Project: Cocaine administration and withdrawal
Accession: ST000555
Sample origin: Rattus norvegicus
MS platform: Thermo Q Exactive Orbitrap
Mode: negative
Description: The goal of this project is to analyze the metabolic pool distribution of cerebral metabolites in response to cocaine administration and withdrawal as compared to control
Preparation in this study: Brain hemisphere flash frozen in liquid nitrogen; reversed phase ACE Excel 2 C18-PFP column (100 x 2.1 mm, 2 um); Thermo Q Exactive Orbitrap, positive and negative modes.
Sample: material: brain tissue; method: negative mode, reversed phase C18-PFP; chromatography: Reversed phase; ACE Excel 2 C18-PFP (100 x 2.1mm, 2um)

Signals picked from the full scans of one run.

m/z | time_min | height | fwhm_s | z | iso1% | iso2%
922.5 | 0.65 | 2.4e4 | 3 | - | - | -
646.0 | 0.65 | 2.4e4 | 3 | - | - | -
226.0 | 0.65 | 2.4e4 | 3 | - | - | -
323.9 | 0.65 | 2.4e4 | 4 | - | - | -
489.0 | 0.65 | 2.4e4 | 3 | - | - | -
519.8 | 0.65 | 2.3e4 | 4 | - | - | -
822.1 | 0.65 | 2.3e4 | 3 | - | - | -
553.8 | 0.65 | 2.3e4 | 3 | - | - | -
741.0 | 0.65 | 2.3e4 | 2 | - | - | -
645.0 | 0.65 | 2.2e4 | 3 | - | - | -
640.8 | 0.65 | 2.2e4 | 2 | 1 | 64 | -
550.9 | 0.65 | 2.2e4 | 5 | - | - | -
614.9 | 0.65 | 2.2e4 | 5 | - | - | -
200.2 | 0.65 | 2.2e4 | 3 | - | - | -
288.0 | 0.65 | 2.2e4 | 5 | - | - | -
517.0 | 0.65 | 2.1e4 | 5 | - | - | -
456.9 | 0.65 | 2.1e4 | 3 | - | - | -
879.5 | 0.65 | 2.1e4 | 3 | - | - | -
582.8 | 0.65 | 2.1e4 | 2 | - | - | -
539.8 | 0.65 | 2.0e4 | 5 | - | - | -
546.9 | 0.65 | 2.0e4 | 8 | - | - | -
978.4 | 0.65 | 2.0e4 | 3 | - | - | -
602.6 | 0.65 | 2.0e4 | 4 | - | - | -
992.7 | 0.65 | 2.0e4 | 3 | - | - | -
635.0 | 0.65 | 1.9e4 | 2 | - | - | -
701.1 | 0.65 | 1.9e4 | 2 | - | - | -
793.8 | 0.65 | 1.9e4 | 4 | - | - | -
813.7 | 0.65 | 1.8e4 | 2 | - | - | -
986.8 | 0.65 | 1.8e4 | 4 | - | - | -
926.8 | 0.65 | 1.7e4 | 4 | - | - | -
469.9 | 0.65 | 1.7e4 | 4 | - | - | -
857.2 | 0.65 | 1.7e4 | 3 | - | - | -
487.0 | 0.65 | 1.7e4 | 2 | - | - | -
811.6 | 0.65 | 1.6e4 | 5 | - | - | -
526.0 | 0.65 | 1.6e4 | 4 | - | - | -
471.0 | 0.65 | 1.6e4 | 4 | - | - | -
761.8 | 0.65 | 1.6e4 | 4 | - | - | -
635.9 | 0.65 | 1.6e4 | 2 | - | - | -
683.8 | 0.65 | 1.5e4 | 3 | - | - | -
274.0 | 0.65 | 1.5e4 | 5 | - | - | -
704.2 | 0.65 | 1.5e4 | 4 | - | - | -
697.8 | 0.65 | 1.4e4 | 4 | - | - | -
439.9 | 0.65 | 1.3e4 | 3 | - | - | -
172.1 | 0.65 | 1.3e4 | 5 | - | - | -
995.2 | 0.65 | 1.3e4 | 2 | - | - | -
893.5 | 0.65 | 1.2e4 | 5 | - | - | -
948.9 | 0.66 | 3.5e4 | 3 | - | - | -
790.5 | 0.66 | 3.2e4 | 1 | - | - | -
982.0 | 0.66 | 3.2e4 | 3 | - | - | -
961.7 | 0.66 | 3.1e4 | 2 | - | - | -
398.9 | 0.66 | 3.0e4 | 3 | - | - | -
780.2 | 0.66 | 3.0e4 | 3 | - | - | -
586.8 | 0.66 | 2.9e4 | 2 | - | - | -
466.8 | 0.66 | 2.9e4 | 2 | - | - | -
794.8 | 0.66 | 2.9e4 | 2 | - | - | -
945.1 | 0.66 | 2.8e4 | 3 | - | - | -
383.0 | 0.66 | 2.8e4 | 3 | - | - | -
708.6 | 0.66 | 2.8e4 | 2 | 1 | 47 | -
869.6 | 0.66 | 2.8e4 | 2 | - | - | -
610.7 | 0.66 | 2.8e4 | 3 | 1 | 57 | -
620.8 | 0.66 | 2.7e4 | 4 | - | - | -
887.7 | 0.66 | 2.6e4 | 4 | 1 | 84 | -
420.9 | 0.66 | 2.6e4 | 4 | - | - | -
647.7 | 0.66 | 2.5e4 | 3 | - | - | -
423.9 | 0.66 | 2.5e4 | 3 | - | - | -
659.0 | 0.66 | 2.5e4 | 3 | - | - | -
773.6 | 0.66 | 2.5e4 | 3 | - | - | -
667.9 | 0.66 | 2.5e4 | 2 | - | - | -
686.7 | 0.66 | 2.5e4 | 2 | - | - | -
616.7 | 0.66 | 2.5e4 | 2 | - | - | -
685.6 | 0.66 | 2.5e4 | 2 | - | - | -
272.0 | 0.66 | 2.5e4 | 3 | - | - | -
548.7 | 0.66 | 2.5e4 | 3 | 1 | 55 | -
807.8 | 0.66 | 2.4e4 | 3 | - | - | -
621.9 | 0.66 | 2.4e4 | 4 | - | - | -
144.1 | 0.66 | 2.3e4 | 4 | - | - | -
720.1 | 0.66 | 2.3e4 | 4 | - | - | -
668.8 | 0.66 | 2.3e4 | 3 | - | - | -
669.9 | 0.66 | 2.3e4 | 2 | - | - | -
494.9 | 0.66 | 2.3e4 | 3 | - | - | -
526.9 | 0.66 | 2.3e4 | 3 | - | - | -
853.3 | 0.66 | 2.2e4 | 2 | - | - | -
706.7 | 0.66 | 2.2e4 | 4 | - | - | -
863.8 | 0.66 | 2.2e4 | 4 | - | - | -
671.8 | 0.66 | 2.2e4 | 2 | 1 | 62 | -
608.9 | 0.66 | 2.2e4 | 2 | - | - | -
556.9 | 0.66 | 2.2e4 | 3 | - | - | -
866.9 | 0.66 | 2.2e4 | 3 | - | - | -
482.2 | 0.66 | 2.1e4 | 2 | - | - | -
832.5 | 0.66 | 2.1e4 | 2 | - | - | -
661.8 | 0.66 | 2.1e4 | 2 | - | - | -
657.9 | 0.66 | 2.1e4 | 4 | - | - | -
713.1 | 0.66 | 2.1e4 | 3 | - | - | -
648.7 | 0.66 | 2.1e4 | 3 | - | - | -
801.2 | 0.66 | 2.1e4 | 4 | - | - | -
784.8 | 0.66 | 2.1e4 | 4 | - | - | -
946.4 | 0.66 | 2.1e4 | 3 | - | - | -
873.6 | 0.66 | 2.0e4 | 3 | 1 | 81 | -
710.9 | 0.66 | 2.0e4 | 3 | - | - | -
954.2 | 0.66 | 2.0e4 | 3 | - | - | -
316.1 | 0.66 | 2.0e4 | 4 | - | - | -
924.0 | 0.66 | 2.0e4 | 2 | - | - | -
579.9 | 0.66 | 2.0e4 | 4 | - | - | -
489.9 | 0.66 | 2.0e4 | 3 | - | - | -
577.9 | 0.66 | 1.9e4 | 4 | - | - | -
631.2 | 0.66 | 1.9e4 | 2 | - | - | -
476.9 | 0.66 | 1.9e4 | 3 | - | - | -
767.2 | 0.66 | 1.9e4 | 2 | - | - | -
444.9 | 0.66 | 1.9e4 | 3 | - | - | -
312.0 | 0.66 | 1.9e4 | 2 | - | - | -
499.7 | 0.66 | 1.9e4 | 3 | - | - | -
999.6 | 0.66 | 1.9e4 | 4 | - | - | -
199.0 | 0.66 | 1.9e4 | 3 | - | - | -
339.1 | 0.66 | 1.9e4 | 6 | - | - | -
296.0 | 0.66 | 1.9e4 | 3 | - | - | -
433.0 | 0.66 | 1.9e4 | 4 | - | - | -
507.9 | 0.66 | 1.9e4 | 4 | - | - | -
694.6 | 0.66 | 1.8e4 | 3 | - | - | -
797.6 | 0.66 | 1.8e4 | 4 | - | - | -
594.8 | 0.66 | 1.8e4 | 4 | - | - | -
506.2 | 0.66 | 1.8e4 | 4 | - | - | -
711.7 | 0.66 | 1.8e4 | 3 | - | - | -
467.9 | 0.66 | 1.7e4 | 4 | - | - | -
746.6 | 0.66 | 1.7e4 | 3 | - | - | -
563.7 | 0.66 | 1.7e4 | 4 | - | - | -
802.3 | 0.66 | 1.7e4 | 3 | - | - | -
211.1 | 0.66 | 1.7e4 | 4 | - | - | -
407.0 | 0.66 | 1.7e4 | 4 | - | - | -
557.8 | 0.66 | 1.7e4 | 2 | - | - | -
202.1 | 0.66 | 1.7e4 | 3 | - | - | -
737.8 | 0.66 | 1.7e4 | 2 | - | - | -
680.7 | 0.66 | 1.7e4 | 3 | - | - | -
480.8 | 0.66 | 1.7e4 | 4 | - | - | -
599.8 | 0.66 | 1.7e4 | 3 | - | - | -
928.1 | 0.66 | 1.6e4 | 2 | - | - | -
472.9 | 0.66 | 1.6e4 | 5 | - | - | -
701.9 | 0.66 | 1.5e4 | 4 | - | - | -
313.1 | 0.66 | 1.5e4 | 3 | - | - | -
651.8 | 0.66 | 1.5e4 | 4 | - | - | -
511.0 | 0.66 | 1.5e4 | 2 | - | - | -
560.8 | 0.66 | 1.5e4 | 5 | - | - | -
573.9 | 0.66 | 1.5e4 | 4 | - | - | -
384.3 | 0.66 | 1.5e4 | 5 | - | - | -
522.5 | 0.66 | 1.5e4 | 4 | - | - | -
914.0 | 0.66 | 1.4e4 | 4 | - | - | -
706.0 | 0.66 | 1.3e4 | 5 | - | - | -
734.7 | 0.66 | 1.3e4 | 2 | - | - | -
677.9 | 0.66 | 1.3e4 | 4 | - | - | -
595.8 | 0.66 | 1.3e4 | 4 | - | - | -
536.8 | 0.66 | 1.3e4 | 3 | - | - | -
483.1 | 0.66 | 1.2e4 | 4 | - | - | -
490.9 | 0.66 | 1.2e4 | 4 | - | - | -
417.1 | 0.67 | 3.5e4 | 3 | - | - | -
201.0 | 0.67 | 3.3e4 | 5 | - | - | -
934.7 | 0.67 | 3.3e4 | 3 | - | - | -
431.9 | 0.67 | 3.2e4 | 3 | - | - | -
896.9 | 0.67 | 2.7e4 | 3 | - | - | -
883.1 | 0.67 | 2.7e4 | 3 | 1 | 74 | -
423.0 | 0.67 | 2.7e4 | 3 | - | - | -
400.0 | 0.67 | 2.6e4 | 4 | - | - | -
921.9 | 0.67 | 2.6e4 | 2 | - | - | -
841.6 | 0.67 | 2.6e4 | 2 | 1 | 71 | -
482.8 | 0.67 | 2.6e4 | 3 | - | - | -
582.0 | 0.67 | 2.6e4 | 3 | - | - | -
835.9 | 0.67 | 2.6e4 | 3 | - | - | -
748.6 | 0.67 | 2.5e4 | 3 | - | - | -
851.0 | 0.67 | 2.4e4 | 2 | - | - | -
802.7 | 0.67 | 2.4e4 | 4 | - | - | -
439.2 | 0.67 | 2.4e4 | 3 | - | - | -
792.1 | 0.67 | 2.3e4 | 2 | - | - | -
823.9 | 0.67 | 2.3e4 | 3 | - | - | -
805.0 | 0.67 | 2.3e4 | 4 | - | - | -
730.7 | 0.67 | 2.2e4 | 3 | - | - | -
212.1 | 0.67 | 2.2e4 | 3 | - | - | -
673.7 | 0.67 | 2.1e4 | 5 | - | - | -
764.9 | 0.67 | 2.1e4 | 4 | - | - | -
724.1 | 0.67 | 2.1e4 | 4 | - | - | -
653.6 | 0.67 | 2.1e4 | 3 | - | - | -
559.9 | 0.67 | 2.0e4 | 4 | - | - | -
328.2 | 0.67 | 2.0e4 | 3 | - | - | -
700.3 | 0.67 | 2.0e4 | 5 | - | - | -
637.7 | 0.67 | 2.0e4 | 3 | - | - | -
630.0 | 0.67 | 2.0e4 | 4 | - | - | -
547.9 | 0.67 | 1.9e4 | 4 | - | - | -
425.8 | 0.67 | 1.9e4 | 3 | - | - | -
905.0 | 0.67 | 1.8e4 | 3 | - | - | -
782.9 | 0.67 | 1.8e4 | 3 | - | - | -
754.0 | 0.67 | 1.7e4 | 3 | - | - | -
356.0 | 0.67 | 1.6e4 | 4 | - | - | -
527.9 | 0.67 | 1.6e4 | 4 | - | - | -
911.4 | 0.67 | 1.6e4 | 2 | - | - | -
531.9 | 0.67 | 1.6e4 | 3 | - | - | -
976.6 | 0.67 | 1.6e4 | 4 | - | - | -
424.9 | 0.67 | 1.5e4 | 4 | - | - | -
678.9 | 0.67 | 1.5e4 | 4 | - | - | -
777.1 | 0.67 | 1.5e4 | 5 | - | - | -
450.1 | 0.67 | 1.4e4 | 2 | - | - | -
820.5 | 0.67 | 1.4e4 | 2 | - | - | -
459.9 | 0.67 | 1.4e4 | 3 | - | - | -
555.0 | 0.67 | 1.4e4 | 4 | - | - | -
